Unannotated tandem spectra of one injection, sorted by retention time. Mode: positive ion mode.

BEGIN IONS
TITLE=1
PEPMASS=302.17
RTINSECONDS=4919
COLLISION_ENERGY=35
134.9978 30
180.1474 20
189.1121 7
200.9338 7
202.7886 4
213.0442 38
231.1169 100
272.2078 8
284.1455 20
285.0756 4
END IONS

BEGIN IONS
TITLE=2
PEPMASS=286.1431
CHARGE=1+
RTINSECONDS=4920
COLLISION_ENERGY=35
201.0150 100
END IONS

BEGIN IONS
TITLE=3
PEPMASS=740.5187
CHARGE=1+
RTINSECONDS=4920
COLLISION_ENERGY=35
423.7623 3
543.9031 2
599.5974 100
650.2283 3
711.7652 2
722.6711 6
END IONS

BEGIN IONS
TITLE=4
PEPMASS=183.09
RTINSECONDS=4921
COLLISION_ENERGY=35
128.9688 12
146.9486 50
164.9754 100
END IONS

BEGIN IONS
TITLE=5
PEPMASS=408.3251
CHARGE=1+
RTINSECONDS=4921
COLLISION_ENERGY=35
225.1531 100
226.1959 50
238.1569 45
239.1692 21
252.1931 19
294.1811 7
322.3178 9
380.1987 7
390.3675 13
392.6602 6
END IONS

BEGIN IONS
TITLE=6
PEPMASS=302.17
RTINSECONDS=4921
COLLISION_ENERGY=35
134.9773 21
180.1480 12
187.0724 9
189.1111 4
201.0003 5
213.1175 38
231.0931 100
272.1909 4
284.2373 22
284.9880 4
END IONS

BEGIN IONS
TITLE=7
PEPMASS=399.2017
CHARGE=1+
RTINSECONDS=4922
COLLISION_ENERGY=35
251.0634 2
269.2205 5
276.2344 3
283.2788 6
286.2560 100
311.2306 6
353.4342 4
363.2236 5
380.4333 3
381.3387 22
END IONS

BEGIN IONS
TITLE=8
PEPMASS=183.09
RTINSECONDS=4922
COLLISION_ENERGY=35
110.9544 2
128.8333 9
146.8602 46
164.8961 100
END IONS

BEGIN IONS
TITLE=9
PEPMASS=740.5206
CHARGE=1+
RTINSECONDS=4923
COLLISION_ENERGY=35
599.5723 100
616.1472 2
682.5109 3
END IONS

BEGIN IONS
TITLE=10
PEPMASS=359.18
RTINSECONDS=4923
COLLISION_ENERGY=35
149.0378 3
163.0307 2
213.1040 12
231.1159 8
249.2094 100
341.2954 19
END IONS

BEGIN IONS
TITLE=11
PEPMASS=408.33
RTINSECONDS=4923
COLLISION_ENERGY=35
224.0455 8
225.1616 100
226.1824 40
238.1497 59
239.1794 13
280.2881 7
294.2096 8
364.0882 7
390.3549 28
391.2584 9
END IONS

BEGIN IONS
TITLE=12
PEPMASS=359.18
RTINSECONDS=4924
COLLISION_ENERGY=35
149.0163 3
163.0790 3
213.1601 12
231.1067 7
249.2246 100
341.3749 19
END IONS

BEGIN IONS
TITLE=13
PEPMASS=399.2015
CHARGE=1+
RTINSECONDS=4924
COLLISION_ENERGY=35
269.1879 4
283.1945 3
286.2180 100
297.2903 3
311.2141 4
324.8289 8
339.1288 3
367.1833 3
380.3535 4
381.3807 30
END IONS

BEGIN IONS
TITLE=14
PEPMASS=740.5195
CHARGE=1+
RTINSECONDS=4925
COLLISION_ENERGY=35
599.6066 100
723.6193 2
END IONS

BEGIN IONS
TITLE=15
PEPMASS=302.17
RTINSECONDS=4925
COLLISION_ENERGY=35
135.0099 37
180.1637 24
187.1099 6
201.1150 12
203.1324 6
213.1114 48
217.0477 5
230.9845 100
272.2031 10
284.0696 32
END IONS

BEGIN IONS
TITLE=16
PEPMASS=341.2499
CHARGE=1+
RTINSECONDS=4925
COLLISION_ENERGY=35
179.0821 12
189.1244 2
219.1083 7
307.3121 6
325.2512 100
END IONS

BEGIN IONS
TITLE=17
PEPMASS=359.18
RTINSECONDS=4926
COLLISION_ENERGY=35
163.0688 4
213.1622 11
231.1104 9
249.1498 100
341.2729 12
END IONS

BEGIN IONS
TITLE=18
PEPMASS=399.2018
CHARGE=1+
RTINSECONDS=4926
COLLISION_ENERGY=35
269.2570 2
285.1430 3
286.1770 100
296.9994 9
303.2017 3
309.2815 3
311.3202 6
353.0651 5
356.3400 3
381.3468 16
END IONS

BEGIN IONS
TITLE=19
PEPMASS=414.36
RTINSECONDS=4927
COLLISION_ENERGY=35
221.2169 3
252.9517 28
271.0361 3
285.7630 4
325.9435 2
355.3710 100
383.4334 3
396.2763 18
397.2618 6
404.9026 5
END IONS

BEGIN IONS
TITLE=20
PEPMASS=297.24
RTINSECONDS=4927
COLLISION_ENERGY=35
182.9086 2
197.0879 5
211.1365 2
227.1136 2
237.2272 3
239.1514 9
250.2282 3
279.2372 100
END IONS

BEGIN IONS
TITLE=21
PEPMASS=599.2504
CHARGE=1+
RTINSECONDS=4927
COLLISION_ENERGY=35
394.3271 15
402.2426 32
404.3605 4
418.2566 38
463.8254 4
514.4512 8
553.1234 8
571.3513 100
572.4633 5
581.3093 53
END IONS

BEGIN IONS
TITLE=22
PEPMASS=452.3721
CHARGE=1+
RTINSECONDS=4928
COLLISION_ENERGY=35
188.9933 19
242.0893 20
273.2489 39
291.2306 58
375.3747 30
408.4110 38
411.0630 100
417.2161 33
432.9405 33
434.3103 20
END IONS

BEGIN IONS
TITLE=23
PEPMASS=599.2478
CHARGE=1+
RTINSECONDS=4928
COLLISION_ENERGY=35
394.1955 8
402.2565 21
403.3077 4
418.1863 31
535.8705 3
553.4107 6
554.3027 4
571.3118 100
581.3930 27
582.1300 5
END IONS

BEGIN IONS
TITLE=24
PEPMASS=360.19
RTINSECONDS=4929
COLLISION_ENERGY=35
148.8064 3
163.1105 3
213.1118 12
214.2357 8
231.1048 8
232.2101 6
249.1298 100
250.1219 52
341.2870 11
342.2031 8
END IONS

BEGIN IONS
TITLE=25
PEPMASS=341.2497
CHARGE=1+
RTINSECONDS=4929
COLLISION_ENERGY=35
162.9709 2
165.1497 2
179.0817 10
219.1374 2
247.2179 5
294.2003 2
301.3079 3
307.2633 9
311.2737 3
325.3372 100
END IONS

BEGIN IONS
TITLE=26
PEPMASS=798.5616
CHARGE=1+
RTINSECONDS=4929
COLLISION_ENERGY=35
379.1283 9
472.4789 9
529.5339 20
549.3682 7
565.7266 6
677.4245 27
760.6458 11
762.4736 52
780.4039 100
781.7875 17
END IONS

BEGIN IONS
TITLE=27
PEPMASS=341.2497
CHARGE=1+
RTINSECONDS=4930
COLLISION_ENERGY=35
134.8844 2
211.0944 3
247.1440 6
271.1504 2
323.2701 100
END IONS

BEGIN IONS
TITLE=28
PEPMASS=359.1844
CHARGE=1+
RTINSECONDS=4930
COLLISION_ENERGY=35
122.8991 3
149.0172 4
162.9700 3
213.1170 10
214.2211 11
231.1516 6
232.1535 7
249.1210 100
250.1613 80
341.2535 8
END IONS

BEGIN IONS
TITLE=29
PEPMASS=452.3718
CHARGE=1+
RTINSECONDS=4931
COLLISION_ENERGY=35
195.1747 54
249.3157 44
387.2365 41
408.4078 41
411.1781 66
421.3216 37
425.4712 41
433.7572 77
434.3669 100
435.4181 45
END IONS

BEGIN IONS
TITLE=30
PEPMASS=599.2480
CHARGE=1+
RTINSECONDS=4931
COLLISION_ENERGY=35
384.2695 4
394.2715 22
402.2423 22
403.3738 9
418.1910 33
514.4412 5
553.2775 12
571.2999 100
580.5162 4
581.3803 42
END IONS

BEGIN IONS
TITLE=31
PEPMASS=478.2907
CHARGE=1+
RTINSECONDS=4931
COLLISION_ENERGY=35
250.2724 3
337.3254 66
391.0667 4
417.2738 3
429.1332 3
435.2344 3
460.1793 100
461.0240 4
463.4406 3
END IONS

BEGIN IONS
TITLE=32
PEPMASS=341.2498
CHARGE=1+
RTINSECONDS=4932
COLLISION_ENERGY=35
187.1328 2
231.2682 3
247.1408 4
299.1337 3
305.3525 2
323.2305 100
END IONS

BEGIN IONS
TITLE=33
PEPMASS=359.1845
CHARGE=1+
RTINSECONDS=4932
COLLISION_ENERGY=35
148.9416 3
163.0310 6
213.1060 12
214.1975 12
231.1332 10
232.1439 9
249.1163 100
250.2057 99
341.3150 7
342.3328 10
END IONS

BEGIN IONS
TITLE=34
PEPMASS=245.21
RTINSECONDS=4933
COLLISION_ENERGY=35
112.9168 21
163.1887 10
184.9439 11
187.1322 23
203.1137 19
213.1131 9
217.0549 22
223.9646 25
227.0514 100
228.1875 61
END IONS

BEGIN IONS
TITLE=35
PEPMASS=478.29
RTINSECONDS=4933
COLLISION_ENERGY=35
251.1727 5
263.3117 6
387.7087 4
392.4337 8
417.4489 8
418.2803 5
435.1281 8
437.2866 10
460.2583 100
470.0685 5
END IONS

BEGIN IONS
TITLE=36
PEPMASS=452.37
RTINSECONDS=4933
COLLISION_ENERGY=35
217.2097 43
283.1141 52
291.0867 90
297.2408 74
360.2605 43
412.8813 51
434.3681 100
435.3270 98
442.7090 44
443.7502 73
END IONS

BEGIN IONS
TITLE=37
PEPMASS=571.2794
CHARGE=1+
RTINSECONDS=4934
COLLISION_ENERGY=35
201.1478 12
286.2675 100
297.9802 4
321.9112 4
405.6666 4
458.5197 6
485.0707 5
498.3124 3
515.2845 3
552.9741 14
END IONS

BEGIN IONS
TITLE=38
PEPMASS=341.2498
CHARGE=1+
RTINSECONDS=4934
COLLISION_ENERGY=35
161.0367 3
203.1215 3
247.1921 2
271.1879 2
311.1610 3
323.3401 100
331.9382 4
END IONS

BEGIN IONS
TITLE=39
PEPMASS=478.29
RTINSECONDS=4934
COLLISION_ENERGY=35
263.1416 4
337.3779 69
391.1042 2
405.2155 5
417.3082 4
450.2278 3
460.2635 100
END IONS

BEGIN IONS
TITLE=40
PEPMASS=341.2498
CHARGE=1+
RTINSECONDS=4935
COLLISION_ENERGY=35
163.0317 2
179.0365 4
294.1520 4
307.2693 5
314.3896 2
323.2698 2
324.6854 9
325.3464 100
END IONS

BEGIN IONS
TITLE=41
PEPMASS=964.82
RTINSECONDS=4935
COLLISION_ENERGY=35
619.5673 7
717.5582 17
726.0261 7
728.5870 14
771.4951 11
794.8130 12
841.3460 15
848.6674 30
920.6187 7
946.4125 100
END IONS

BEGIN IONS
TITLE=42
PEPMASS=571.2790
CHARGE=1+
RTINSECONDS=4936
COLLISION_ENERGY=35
200.8240 9
201.9850 7
227.0572 4
286.2748 100
354.1830 5
442.7590 10
485.2260 5
486.3564 5
539.5467 5
552.4210 19
END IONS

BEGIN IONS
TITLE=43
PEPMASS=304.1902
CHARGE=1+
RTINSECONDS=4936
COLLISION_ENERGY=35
135.0130 14
182.1342 15
186.8553 6
200.9810 4
213.1037 20
231.0548 100
255.9732 6
274.3019 5
286.0513 4
287.1537 2
END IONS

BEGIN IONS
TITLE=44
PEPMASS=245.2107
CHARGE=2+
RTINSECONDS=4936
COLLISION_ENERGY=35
79.9713 4
136.1970 4
147.3863 6
181.1337 6
189.1505 5
204.9581 7
213.1748 14
227.1600 100
228.2541 22
438.7641 22
END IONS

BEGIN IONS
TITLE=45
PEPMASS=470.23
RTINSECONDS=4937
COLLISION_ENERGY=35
249.2854 31
305.9188 39
400.2863 36
410.4021 28
411.3299 28
412.1411 38
425.2884 39
427.4139 32
451.3138 57
452.2563 100
END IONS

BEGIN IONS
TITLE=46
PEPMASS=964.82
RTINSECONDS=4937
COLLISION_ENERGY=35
312.3367 40
507.7325 19
579.7470 32
661.4634 18
815.1733 100
874.6679 35
887.0096 36
900.5219 19
918.1506 65
946.2766 56
END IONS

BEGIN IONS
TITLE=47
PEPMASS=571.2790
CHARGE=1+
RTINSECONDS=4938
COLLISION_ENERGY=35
201.1024 8
286.2609 100
298.1263 6
401.2097 6
484.1705 7
485.2845 27
486.3439 11
521.2844 6
552.3687 10
553.3472 9
END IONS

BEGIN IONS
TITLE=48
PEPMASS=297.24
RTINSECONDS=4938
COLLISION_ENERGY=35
165.0719 2
169.0031 2
197.1157 4
225.1614 2
237.1593 4
239.2082 8
261.2386 5
279.2665 100
END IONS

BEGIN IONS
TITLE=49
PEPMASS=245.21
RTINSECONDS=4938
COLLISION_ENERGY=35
173.0405 15
185.0194 10
189.0303 29
200.9977 22
212.9796 31
215.1180 11
217.1121 38
226.9951 100
228.1408 36
229.9731 10
END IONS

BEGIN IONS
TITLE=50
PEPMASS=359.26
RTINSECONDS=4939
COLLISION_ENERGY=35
122.9041 2
149.0304 2
163.0087 3
213.1715 10
231.1100 7
249.1159 100
341.2669 7
END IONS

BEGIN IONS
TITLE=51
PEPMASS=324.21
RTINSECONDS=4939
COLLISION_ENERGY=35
212.1003 2
268.2245 100
END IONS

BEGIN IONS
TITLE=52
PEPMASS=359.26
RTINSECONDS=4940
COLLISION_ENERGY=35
122.9886 3
148.9212 2
163.0450 2
213.1548 15
231.1306 10
249.0760 100
341.2875 5
END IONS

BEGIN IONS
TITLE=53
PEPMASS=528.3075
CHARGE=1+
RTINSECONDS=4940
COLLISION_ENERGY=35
313.2800 3
369.3108 2
387.3432 74
442.9595 3
467.3181 3
472.5161 2
486.8503 4
497.1112 2
510.2001 100
511.4335 9
END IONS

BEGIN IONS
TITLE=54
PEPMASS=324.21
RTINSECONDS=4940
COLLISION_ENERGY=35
212.1306 2
268.1592 100
306.2044 2
END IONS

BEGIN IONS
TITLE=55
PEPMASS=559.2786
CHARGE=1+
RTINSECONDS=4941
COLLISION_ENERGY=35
237.2058 4
286.1564 100
371.1140 4
400.9731 6
444.1824 3
446.4650 6
472.5787 8
474.1146 9
513.3777 3
549.5214 4
END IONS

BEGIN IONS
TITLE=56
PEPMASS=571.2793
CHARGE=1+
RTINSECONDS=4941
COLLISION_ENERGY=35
286.3181 4
288.2021 3
339.9106 2
402.8705 4
451.2104 2
485.7841 3
488.3745 100
542.0800 2
555.1236 11
556.4669 2
END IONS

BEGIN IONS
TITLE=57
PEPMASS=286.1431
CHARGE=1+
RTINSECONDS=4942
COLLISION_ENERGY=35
135.0262 2
201.0012 100
END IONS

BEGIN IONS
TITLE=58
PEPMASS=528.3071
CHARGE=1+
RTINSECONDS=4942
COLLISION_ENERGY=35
313.3422 8
387.3340 66
467.3964 6
510.2251 100
END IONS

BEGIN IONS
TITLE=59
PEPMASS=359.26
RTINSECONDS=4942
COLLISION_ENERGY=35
122.9671 3
148.9775 2
163.1060 4
213.1893 12
231.1908 10
249.0829 100
341.2066 8
END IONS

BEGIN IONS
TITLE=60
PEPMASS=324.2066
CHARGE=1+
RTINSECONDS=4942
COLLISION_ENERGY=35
268.1553 100
END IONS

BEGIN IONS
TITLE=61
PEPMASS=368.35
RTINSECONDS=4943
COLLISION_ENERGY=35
182.8630 92
273.2123 28
283.2440 26
300.2168 71
307.2119 51
327.2840 58
332.0137 31
337.0688 24
339.2758 25
351.4251 100
END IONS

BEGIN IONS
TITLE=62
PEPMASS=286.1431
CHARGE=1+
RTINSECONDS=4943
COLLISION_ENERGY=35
201.0129 100
END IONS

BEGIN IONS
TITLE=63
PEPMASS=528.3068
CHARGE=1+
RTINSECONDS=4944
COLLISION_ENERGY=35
295.3517 2
356.3320 2
387.4109 55
467.4588 7
510.2132 100
END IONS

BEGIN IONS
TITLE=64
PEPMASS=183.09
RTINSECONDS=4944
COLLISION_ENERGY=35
128.9361 12
146.9352 55
164.8929 100
END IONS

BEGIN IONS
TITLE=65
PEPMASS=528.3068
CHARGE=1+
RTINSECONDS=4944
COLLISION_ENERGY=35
199.1635 2
295.2166 3
314.2386 4
387.3730 44
388.3634 57
392.1937 2
467.4091 2
508.5714 4
510.3519 99
511.2930 100
END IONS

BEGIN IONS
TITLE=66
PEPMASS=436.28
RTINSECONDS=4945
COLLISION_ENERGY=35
418.2683 100
END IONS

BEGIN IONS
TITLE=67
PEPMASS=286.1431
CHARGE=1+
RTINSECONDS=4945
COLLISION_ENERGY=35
200.9998 100
END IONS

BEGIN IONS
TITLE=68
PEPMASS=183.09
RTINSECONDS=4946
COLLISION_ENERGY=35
128.9237 11
146.9156 51
164.8891 100
END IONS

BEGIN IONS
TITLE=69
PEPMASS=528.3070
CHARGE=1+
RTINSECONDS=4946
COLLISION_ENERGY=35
313.2321 6
314.3018 6
387.3019 51
388.3273 53
467.3517 5
468.2017 3
485.4042 2
510.2905 100
511.2905 91
END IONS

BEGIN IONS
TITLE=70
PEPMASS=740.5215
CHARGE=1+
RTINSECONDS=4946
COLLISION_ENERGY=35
599.4644 100
694.4130 2
704.0846 2
722.2695 5
END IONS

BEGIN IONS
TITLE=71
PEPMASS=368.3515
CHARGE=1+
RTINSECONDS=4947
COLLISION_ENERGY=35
309.3439 100
END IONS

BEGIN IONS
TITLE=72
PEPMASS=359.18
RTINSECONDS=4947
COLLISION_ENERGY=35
122.9995 2
149.0234 3
163.1119 4
213.1671 12
231.1852 13
249.1674 100
251.2539 5
340.2387 3
341.4023 15
END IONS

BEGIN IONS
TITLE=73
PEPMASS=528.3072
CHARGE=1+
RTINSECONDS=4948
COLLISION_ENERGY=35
295.2587 2
314.3364 5
387.3680 42
388.3656 47
467.3120 5
468.2963 6
485.3442 3
486.2709 2
510.2655 86
511.3008 100
END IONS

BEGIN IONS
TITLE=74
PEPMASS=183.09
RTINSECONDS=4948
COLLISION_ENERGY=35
128.9742 11
146.8321 46
164.8986 100
END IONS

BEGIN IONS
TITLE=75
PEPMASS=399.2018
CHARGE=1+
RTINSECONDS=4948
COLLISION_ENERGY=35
113.9946 3
268.9359 6
283.2541 3
286.2483 100
292.2908 3
311.2123 9
353.3343 5
381.4024 19
382.2875 4
384.1482 4
END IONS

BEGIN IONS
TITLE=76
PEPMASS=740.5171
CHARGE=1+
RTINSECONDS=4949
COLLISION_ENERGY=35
599.5302 100
678.7390 3
722.5903 3
END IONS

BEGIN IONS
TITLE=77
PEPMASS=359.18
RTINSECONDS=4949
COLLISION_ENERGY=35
122.9752 3
148.9716 3
163.0695 5
213.1798 12
231.1180 9
249.1758 100
340.1912 4
341.2526 23
END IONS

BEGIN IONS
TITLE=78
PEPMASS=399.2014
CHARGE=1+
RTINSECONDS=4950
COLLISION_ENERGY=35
255.1404 3
269.1605 3
283.1122 3
286.2381 100
311.1183 5
338.1873 3
353.2702 3
355.0949 2
380.3473 6
381.4247 9
END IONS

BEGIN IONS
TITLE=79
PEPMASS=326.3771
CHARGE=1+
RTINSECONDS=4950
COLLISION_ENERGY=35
184.1008 4
186.2097 100
187.2377 3
269.1580 3
270.1909 7
280.1837 3
308.3190 12
END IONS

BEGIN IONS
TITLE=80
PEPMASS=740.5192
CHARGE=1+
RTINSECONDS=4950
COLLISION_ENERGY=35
599.5392 100
END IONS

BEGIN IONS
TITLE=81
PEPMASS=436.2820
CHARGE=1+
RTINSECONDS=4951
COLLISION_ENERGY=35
264.2574 4
418.2921 100
END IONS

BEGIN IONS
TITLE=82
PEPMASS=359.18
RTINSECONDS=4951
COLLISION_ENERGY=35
162.9102 3
195.1218 3
213.0128 10
231.0309 6
249.1924 100
251.1090 6
341.3336 27
END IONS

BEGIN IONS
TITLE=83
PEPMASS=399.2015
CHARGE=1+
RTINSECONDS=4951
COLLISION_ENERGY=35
227.1501 2
254.1498 3
286.1434 100
311.2513 9
343.2939 2
355.2897 4
357.6698 4
371.2203 2
380.6975 8
381.3751 23
END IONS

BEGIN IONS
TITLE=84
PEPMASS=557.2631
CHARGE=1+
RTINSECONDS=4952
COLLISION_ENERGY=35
171.0784 15
200.9045 47
272.1479 81
286.1996 32
359.2491 9
430.4774 9
443.3578 8
472.2262 100
486.2431 75
539.2375 11
END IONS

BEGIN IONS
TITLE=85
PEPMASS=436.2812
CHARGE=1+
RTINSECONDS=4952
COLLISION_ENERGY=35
264.3306 6
282.3264 36
362.3766 2
418.3321 100
END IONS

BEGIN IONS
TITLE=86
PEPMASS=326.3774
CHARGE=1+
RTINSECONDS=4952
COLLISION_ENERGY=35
186.2174 100
187.2300 7
270.1221 4
308.3562 4
END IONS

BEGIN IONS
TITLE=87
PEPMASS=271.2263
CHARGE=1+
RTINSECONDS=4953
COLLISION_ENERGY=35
137.0446 3
142.9946 3
156.8944 3
165.0482 4
169.0407 5
193.2184 4
197.0253 9
217.1890 17
235.2411 87
253.1570 100
END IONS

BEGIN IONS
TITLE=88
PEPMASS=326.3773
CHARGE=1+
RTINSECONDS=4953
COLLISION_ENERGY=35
184.2245 12
186.1628 100
186.8957 13
203.0444 5
220.1581 5
232.0725 3
251.0952 3
269.2476 6
270.2976 15
308.3270 12
END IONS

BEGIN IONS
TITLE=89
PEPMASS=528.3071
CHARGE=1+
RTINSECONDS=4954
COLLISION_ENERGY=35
260.1057 3
315.3143 5
387.3141 9
388.3031 22
389.3945 50
468.3363 4
494.1608 3
510.3878 6
511.5366 34
512.2783 100
END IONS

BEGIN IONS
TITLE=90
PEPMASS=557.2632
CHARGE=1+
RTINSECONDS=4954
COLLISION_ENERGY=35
201.1098 34
272.2304 84
286.2506 34
309.9604 5
401.3663 9
458.2234 4
472.1901 100
486.2493 41
507.3900 5
539.3391 4
END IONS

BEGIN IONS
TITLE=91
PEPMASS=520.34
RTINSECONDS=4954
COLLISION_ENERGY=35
184.0637 94
228.1993 2
435.2864 2
447.1374 3
502.3758 100
503.3506 2
END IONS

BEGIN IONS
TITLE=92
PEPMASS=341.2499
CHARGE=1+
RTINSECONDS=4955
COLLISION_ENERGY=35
135.1293 2
147.0453 3
189.1415 2
216.9565 2
247.2554 8
299.1755 2
323.2269 100
END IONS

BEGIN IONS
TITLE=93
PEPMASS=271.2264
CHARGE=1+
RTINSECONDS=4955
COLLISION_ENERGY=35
138.9319 3
157.1116 2
171.0506 5
183.0379 3
193.0296 2
211.1933 4
217.2090 12
235.1933 66
243.2396 2
253.0856 100
END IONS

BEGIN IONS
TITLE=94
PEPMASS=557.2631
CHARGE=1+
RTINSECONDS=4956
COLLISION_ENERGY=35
201.1194 23
272.1987 69
286.2024 44
401.2195 8
435.3579 6
444.2401 8
472.2260 100
485.6974 7
486.3190 34
539.4176 10
END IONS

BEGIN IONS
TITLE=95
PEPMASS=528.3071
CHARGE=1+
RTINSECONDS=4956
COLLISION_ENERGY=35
249.2386 4
286.3101 3
387.3625 8
389.3674 29
393.4263 2
469.4013 6
487.2212 3
510.3841 4
512.2286 100
521.1328 3
END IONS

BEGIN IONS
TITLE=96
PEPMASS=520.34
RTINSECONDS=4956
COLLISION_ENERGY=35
184.0020 65
243.1163 2
338.8313 3
407.3453 4
435.4152 4
459.0625 3
463.0132 2
502.3973 100
503.1317 7
506.0964 3
END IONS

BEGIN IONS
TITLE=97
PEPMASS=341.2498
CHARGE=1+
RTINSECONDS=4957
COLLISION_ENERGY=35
146.8805 2
148.9714 2
175.1242 2
231.1563 2
247.1924 6
305.3588 3
323.3744 100
END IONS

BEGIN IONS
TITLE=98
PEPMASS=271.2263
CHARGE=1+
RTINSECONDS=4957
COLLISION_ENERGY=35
157.0172 6
165.0679 3
169.0612 4
171.0193 6
183.0231 7
197.0823 4
217.2280 18
235.1242 80
243.0485 3
253.1897 100
END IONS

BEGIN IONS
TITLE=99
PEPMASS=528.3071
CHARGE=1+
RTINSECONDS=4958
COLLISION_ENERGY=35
173.1285 3
387.4023 4
388.3947 20
389.4102 22
440.8222 7
468.4338 3
488.4925 5
495.2660 3
511.4745 37
512.3558 100
END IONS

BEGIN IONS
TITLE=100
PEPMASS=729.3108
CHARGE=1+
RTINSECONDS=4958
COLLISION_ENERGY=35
381.3099 35
383.3310 17
432.6851 29
578.4379 100
672.2573 19
685.8461 18
692.9869 18
697.1768 16
710.4708 17
711.3091 41
END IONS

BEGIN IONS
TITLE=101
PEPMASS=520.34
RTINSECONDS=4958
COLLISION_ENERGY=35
184.0257 67
484.2034 2
489.2805 2
502.3524 100
503.1454 7
END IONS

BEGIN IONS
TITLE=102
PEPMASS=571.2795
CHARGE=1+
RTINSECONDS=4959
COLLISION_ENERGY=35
201.1125 12
286.1836 100
352.1490 13
385.2737 20
456.9002 11
458.2476 15
484.2698 21
485.3820 67
499.3027 15
552.6938 19
END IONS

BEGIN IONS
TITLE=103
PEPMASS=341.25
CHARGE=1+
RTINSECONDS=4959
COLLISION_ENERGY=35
247.2589 5
305.2853 2
323.2687 100
END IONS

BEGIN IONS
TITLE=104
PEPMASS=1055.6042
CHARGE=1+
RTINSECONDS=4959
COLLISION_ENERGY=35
400.9791 23
528.4795 47
701.6887 75
806.6722 48
929.4730 64
966.4059 76
994.0565 100
1011.9880 77
END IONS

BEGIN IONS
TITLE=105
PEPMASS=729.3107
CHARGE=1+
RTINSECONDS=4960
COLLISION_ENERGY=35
418.4229 39
431.4104 43
445.4198 39
491.3599 45
534.9933 39
578.2203 100
588.7250 38
651.6376 39
693.1297 65
710.1852 71
END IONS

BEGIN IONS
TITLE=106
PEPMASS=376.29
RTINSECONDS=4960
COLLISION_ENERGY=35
205.2321 15
213.1561 14
330.4041 14
333.3386 26
341.2828 30
343.0369 13
345.3238 38
349.3285 12
357.8262 23
358.7431 100
END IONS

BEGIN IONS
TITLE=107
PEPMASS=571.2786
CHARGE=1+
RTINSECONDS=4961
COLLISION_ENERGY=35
201.1295 11
275.3166 12
286.2777 100
352.2508 14
439.3081 10
457.4877 8
485.2974 20
552.6311 26
553.3642 32
554.3104 9
END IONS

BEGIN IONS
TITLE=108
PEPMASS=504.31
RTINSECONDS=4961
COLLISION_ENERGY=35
363.3975 100
474.2823 4
486.1938 9
487.2514 5
END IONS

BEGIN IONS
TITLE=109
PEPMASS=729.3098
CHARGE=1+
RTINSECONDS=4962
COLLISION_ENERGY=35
281.8967 24
453.3757 25
546.6470 25
578.3555 77
638.4249 31
643.4956 43
667.9370 21
682.0735 27
697.2465 100
711.3857 67
END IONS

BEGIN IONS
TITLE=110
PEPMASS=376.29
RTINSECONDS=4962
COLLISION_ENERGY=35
207.1142 22
208.1728 30
223.2389 43
238.0783 44
247.0860 16
331.0981 46
333.3248 30
334.2958 25
341.3444 100
359.2859 40
END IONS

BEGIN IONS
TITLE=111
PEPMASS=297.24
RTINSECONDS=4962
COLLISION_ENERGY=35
124.9236 3
145.1353 3
165.1452 3
168.9896 3
191.2344 3
193.2429 3
197.0702 6
239.0983 4
255.3155 4
279.1818 100
END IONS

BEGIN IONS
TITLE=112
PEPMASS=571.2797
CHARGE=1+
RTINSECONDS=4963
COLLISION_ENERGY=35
200.9966 10
286.2260 100
385.3244 7
386.3955 8
458.1470 10
485.3037 12
511.1041 7
540.7997 14
552.4500 38
553.5240 40
END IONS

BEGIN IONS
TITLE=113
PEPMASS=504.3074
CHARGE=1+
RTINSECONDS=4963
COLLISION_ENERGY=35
363.3811 100
486.2133 8
END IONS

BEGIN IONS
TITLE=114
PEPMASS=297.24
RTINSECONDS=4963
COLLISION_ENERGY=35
169.1434 4
182.9983 3
197.0777 9
210.8987 3
233.2905 3
237.2747 3
239.1632 5
243.1096 4
261.0070 3
279.2237 100
END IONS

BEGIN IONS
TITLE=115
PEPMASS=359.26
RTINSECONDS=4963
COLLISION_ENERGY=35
163.0820 5
231.2123 6
249.1401 100
251.2311 25
255.9933 12
311.2292 9
312.2209 6
313.2650 7
315.2960 7
341.3622 98
END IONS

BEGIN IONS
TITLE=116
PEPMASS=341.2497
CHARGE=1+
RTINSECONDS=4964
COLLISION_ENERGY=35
301.2713 2
307.2927 10
311.2875 2
324.6725 13
325.3736 100
END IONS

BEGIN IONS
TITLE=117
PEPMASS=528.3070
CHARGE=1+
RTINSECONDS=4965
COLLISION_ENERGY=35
387.3275 58
467.3391 5
510.2483 100
END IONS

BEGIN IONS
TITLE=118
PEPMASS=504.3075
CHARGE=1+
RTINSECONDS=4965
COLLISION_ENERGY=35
363.3885 100
486.2648 6
END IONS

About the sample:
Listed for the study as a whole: food metagenome, blank sample
Instrument: LTQ-FT (Thermo Fisher Scientific)
This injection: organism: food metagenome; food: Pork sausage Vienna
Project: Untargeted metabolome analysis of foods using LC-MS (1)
